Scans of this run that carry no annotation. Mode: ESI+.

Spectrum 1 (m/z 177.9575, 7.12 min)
**intense, above 30% of base peak** 91.054, 119.049, 172.953
**moderate, 5-30%** 150.055, 154.942

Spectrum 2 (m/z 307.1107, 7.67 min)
**intense, above 30% of base peak** 70.065, 84.045, 86.097, 130.050, 132.081, 146.060, 147.092, 188.071, 307.106
**moderate, 5-30%** 72.081, 81.070, 84.081, 91.054, 106.065, 110.071, 116.071, 118.065, 120.081, 128.053, 144.081, 175.087, 189.069

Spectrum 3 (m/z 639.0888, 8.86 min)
**intense, above 30% of base peak** 200.983, 439.044
**moderate, 5-30%** 154.942, 172.952, 182.973, 218.994, 238.999, 252.919, 257.010, 275.020, 280.949, 298.960, 308.980, 326.991, 336.976, 365.008, 383.018, 393.002, 421.034
**faint, below 5%** 234.908, 270.929, 346.997

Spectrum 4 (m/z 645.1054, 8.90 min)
**intense, above 30% of base peak** 245.016
**moderate, 5-30%** 124.938, 170.979, 198.974, 227.006, 445.052

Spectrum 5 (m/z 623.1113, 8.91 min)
**intense, above 30% of base peak** 236.941, 254.952, 282.983, 311.014, 423.067
**moderate, 5-30%** 213.001, 241.032, 264.972, 293.003, 349.030, 367.041, 377.025
**faint, below 5%** 405.056

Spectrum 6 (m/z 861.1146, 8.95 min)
**intense, above 30% of base peak** 461.026
**moderate, 5-30%** 106.065, 274.900, 278.991, 302.931, 320.942, 330.963, 333.090, 340.948, 358.958, 386.991, 414.984
**faint, below 5%** 126.055, 160.043, 241.097, 284.921, 312.952, 443.016

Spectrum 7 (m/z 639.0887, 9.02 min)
**intense, above 30% of base peak** 200.984, 439.044
**moderate, 5-30%** 154.942, 172.952, 182.973, 218.994, 238.999, 252.918, 257.010, 275.020, 280.949, 298.960, 308.980, 326.991, 336.976, 346.997, 365.008, 383.019, 393.003, 421.034
**faint, below 5%** 234.908, 270.929

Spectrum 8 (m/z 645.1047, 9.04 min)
**intense, above 30% of base peak** 245.016
**moderate, 5-30%** 124.938, 170.979, 198.974, 227.006, 445.052

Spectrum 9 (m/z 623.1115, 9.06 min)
**intense, above 30% of base peak** 236.941, 254.951, 282.982, 311.013, 423.067
**moderate, 5-30%** 213.001, 241.032, 264.972, 293.003, 349.030, 367.040, 377.024
**faint, below 5%** 405.056

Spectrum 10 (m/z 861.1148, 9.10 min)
**intense, above 30% of base peak** 461.026
**moderate, 5-30%** 274.900, 278.992, 302.931, 320.942, 330.963, 340.948, 358.958, 386.991, 414.985
**faint, below 5%** 284.921, 443.016

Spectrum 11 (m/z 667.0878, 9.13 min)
**intense, above 30% of base peak** 198.974, 245.016, 467.043
**moderate, 5-30%** 124.937, 170.979, 227.006
**faint, below 5%** 194.154

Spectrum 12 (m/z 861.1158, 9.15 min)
**intense, above 30% of base peak** 461.026
**moderate, 5-30%** 274.900, 278.991, 302.931, 330.963, 340.948, 358.958, 386.991, 414.984
**faint, below 5%** 284.921, 320.943, 443.015

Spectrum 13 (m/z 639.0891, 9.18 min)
**intense, above 30% of base peak** 200.983, 218.994, 439.044
**moderate, 5-30%** 154.942, 172.952, 182.973, 238.999, 252.918, 257.010, 275.020, 280.949, 298.960, 308.980, 326.991, 336.976, 346.997, 365.008, 383.018, 393.003, 421.034
**faint, below 5%** 270.929

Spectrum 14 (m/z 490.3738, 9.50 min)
**intense, above 30% of base peak** 310.310, 352.321, 394.332, 436.343, 454.353, 472.364, 490.371
**moderate, 5-30%** 70.066, 81.070, 83.086, 86.060, 95.086, 97.028, 106.065, 109.101, 144.066, 160.043, 170.081, 322.311, 334.310, 418.332, 445.353

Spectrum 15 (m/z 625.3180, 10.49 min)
**intense, above 30% of base peak** 607.311, 625.322
**moderate, 5-30%** 551.284
**faint, below 5%** 579.317

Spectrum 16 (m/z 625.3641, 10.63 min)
**intense, above 30% of base peak** 551.284, 607.311
**moderate, 5-30%** 563.323, 579.315, 593.329
**faint, below 5%** 160.043, 597.367

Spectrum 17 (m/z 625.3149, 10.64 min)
**intense, above 30% of base peak** 551.284, 607.311
**moderate, 5-30%** 579.314, 593.334
**faint, below 5%** 312.324

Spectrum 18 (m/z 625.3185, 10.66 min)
**intense, above 30% of base peak** 607.311, 625.322
**moderate, 5-30%** 551.284, 579.315
**faint, below 5%** 160.042, 294.314, 312.326

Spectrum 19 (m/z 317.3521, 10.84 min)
**intense, above 30% of base peak** 299.341, 317.351
**moderate, 5-30%** 297.334

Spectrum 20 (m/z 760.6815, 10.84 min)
**intense, above 30% of base peak** 164.038, 296.331, 314.341
**moderate, 5-30%** 122.027, 153.055, 297.336, 315.346

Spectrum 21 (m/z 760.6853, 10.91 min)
**intense, above 30% of base peak** 296.331, 314.341
**moderate, 5-30%** 122.027, 164.038
**faint, below 5%** 315.346

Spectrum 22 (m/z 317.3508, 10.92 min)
**intense, above 30% of base peak** 299.341, 317.351
**moderate, 5-30%** 297.334

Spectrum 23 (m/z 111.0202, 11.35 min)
**intense, above 30% of base peak** 88.004, 97.010
**moderate, 5-30%** 87.004

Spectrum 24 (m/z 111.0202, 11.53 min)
**intense, above 30% of base peak** 88.004, 97.010
**moderate, 5-30%** 87.004

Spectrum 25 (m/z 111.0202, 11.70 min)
**intense, above 30% of base peak** 88.004, 97.010
**moderate, 5-30%** 87.004

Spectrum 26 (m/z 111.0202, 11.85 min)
**intense, above 30% of base peak** 88.004, 97.010
**moderate, 5-30%** 87.004

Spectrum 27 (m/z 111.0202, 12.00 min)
**intense, above 30% of base peak** 88.004, 97.010
**moderate, 5-30%** 87.004

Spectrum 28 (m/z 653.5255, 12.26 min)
**intense, above 30% of base peak** 653.526
**moderate, 5-30%** 238.086, 299.138, 357.217, 595.447
**faint, below 5%** 196.076, 224.071, 238.109, 239.094, 253.097, 265.133, 267.113, 269.165, 281.128, 283.144, 284.115, 285.122, 296.163, 300.146, 301.153, 534.393

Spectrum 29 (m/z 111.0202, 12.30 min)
**intense, above 30% of base peak** 88.004, 97.010
**moderate, 5-30%** 87.004

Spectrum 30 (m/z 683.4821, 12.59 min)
**intense, above 30% of base peak** 387.174, 683.482
**moderate, 5-30%** 283.054, 301.064, 301.136, 329.131, 372.150
**faint, below 5%** 251.118, 279.114, 294.081, 297.071, 300.128, 311.175, 312.091, 315.079, 339.171, 343.111, 343.149, 344.155, 357.127, 369.162, 668.456

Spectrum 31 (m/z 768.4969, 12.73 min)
**intense, above 30% of base peak** 355.148, 768.498
**moderate, 5-30%** 284.061, 295.089, 397.110, 472.190, 651.454
**faint, below 5%** 81.070, 281.074, 285.070, 457.168

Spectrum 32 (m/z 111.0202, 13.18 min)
**intense, above 30% of base peak** 88.004, 97.010
**moderate, 5-30%** 87.004
**faint, below 5%** 93.070

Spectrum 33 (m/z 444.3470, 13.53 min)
**intense, above 30% of base peak** 83.086, 133.101, 285.184, 409.310
**moderate, 5-30%** 81.070, 93.070, 95.086, 107.085, 109.101, 121.101, 123.081, 125.133, 131.086, 145.102, 159.117, 191.107, 227.143, 267.174, 339.234, 391.300, 426.309, 427.320

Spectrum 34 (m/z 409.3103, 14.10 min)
**intense, above 30% of base peak** 81.070, 83.086, 95.086, 107.086, 173.096, 267.174, 391.299, 392.307, 409.306
**moderate, 5-30%** 93.070, 105.070, 109.101, 119.085, 121.101, 135.117, 145.101, 157.101, 161.133, 163.148, 169.101, 183.117, 197.133

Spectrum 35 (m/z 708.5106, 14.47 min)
**intense, above 30% of base peak** 327.078, 383.141, 439.204, 495.266, 551.328, 607.391, 663.454
**moderate, 5-30%** 496.267, 552.331, 553.330, 609.398, 665.458
**faint, below 5%** 251.047, 328.083, 497.273, 608.393

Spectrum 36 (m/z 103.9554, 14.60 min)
**intense, above 30% of base peak** 87.044
**moderate, 5-30%** 86.060, 86.097

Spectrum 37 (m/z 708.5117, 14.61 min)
**intense, above 30% of base peak** 327.078, 383.142, 439.204, 495.266, 551.330, 607.393, 663.455
**moderate, 5-30%** 251.047

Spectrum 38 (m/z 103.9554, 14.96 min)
**intense, above 30% of base peak** 87.044
**moderate, 5-30%** 86.060

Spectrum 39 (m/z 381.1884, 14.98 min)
**intense, above 30% of base peak** 381.191
**moderate, 5-30%** 123.042, 179.104, 193.083, 209.079, 223.094, 307.150, 321.168, 323.147
**faint, below 5%** 80.008, 123.082, 125.022, 138.904, 139.836, 237.110, 288.084, 293.172, 320.987

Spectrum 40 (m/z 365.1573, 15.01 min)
**intense, above 30% of base peak** 365.157
**moderate, 5-30%** 193.083, 263.124, 305.134, 307.115, 307.149
**faint, below 5%** 97.026, 132.832, 177.087, 179.068, 280.331

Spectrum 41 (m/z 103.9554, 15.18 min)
**intense, above 30% of base peak** 87.044
**moderate, 5-30%** 78.440

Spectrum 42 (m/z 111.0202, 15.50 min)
**intense, above 30% of base peak** 88.004, 97.010
**faint, below 5%** 87.004

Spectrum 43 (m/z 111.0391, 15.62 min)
**intense, above 30% of base peak** 88.004, 97.010
**moderate, 5-30%** 87.004

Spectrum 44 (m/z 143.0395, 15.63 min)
**intense, above 30% of base peak** 97.008, 120.024
**moderate, 5-30%** 78.997, 79.018, 84.960, 88.023, 102.013
**faint, below 5%** 118.968, 125.023, 138.034

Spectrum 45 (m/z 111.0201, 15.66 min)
**intense, above 30% of base peak** 88.004, 97.010
**moderate, 5-30%** 87.004
**faint, below 5%** 83.049

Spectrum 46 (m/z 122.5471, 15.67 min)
**intense, above 30% of base peak** 79.018, 88.023, 100.024, 118.035
**moderate, 5-30%** 70.013, 80.931, 82.014, 97.008
**faint, below 5%** 81.070, 116.966

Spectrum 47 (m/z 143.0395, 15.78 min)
**intense, above 30% of base peak** 97.008, 120.024
**moderate, 5-30%** 78.997, 79.018, 88.023, 102.013

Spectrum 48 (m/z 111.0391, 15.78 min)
**intense, above 30% of base peak** 88.004, 97.010
**moderate, 5-30%** 83.049, 87.004

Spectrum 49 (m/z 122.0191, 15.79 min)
**intense, above 30% of base peak** 79.018, 88.023, 97.008, 122.019
**moderate, 5-30%** 70.013, 80.931, 98.942, 116.966
**faint, below 5%** 78.997, 94.065, 99.003, 120.024

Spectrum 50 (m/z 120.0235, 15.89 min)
**intense, above 30% of base peak** 97.008, 120.024
**moderate, 5-30%** 78.931, 78.997, 102.013, 102.091

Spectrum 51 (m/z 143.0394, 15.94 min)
**intense, above 30% of base peak** 97.008, 120.024
**moderate, 5-30%** 78.997, 79.018, 102.013

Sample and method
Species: Penicillium
Instrument: Q Exactive
Method: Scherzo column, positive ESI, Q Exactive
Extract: methanol-water (1:1)
Material: fungal Mycelia
Time: 1 month
Data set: Tomato Endophyte Positive Mode
Keywords: Tomato, Endophyte
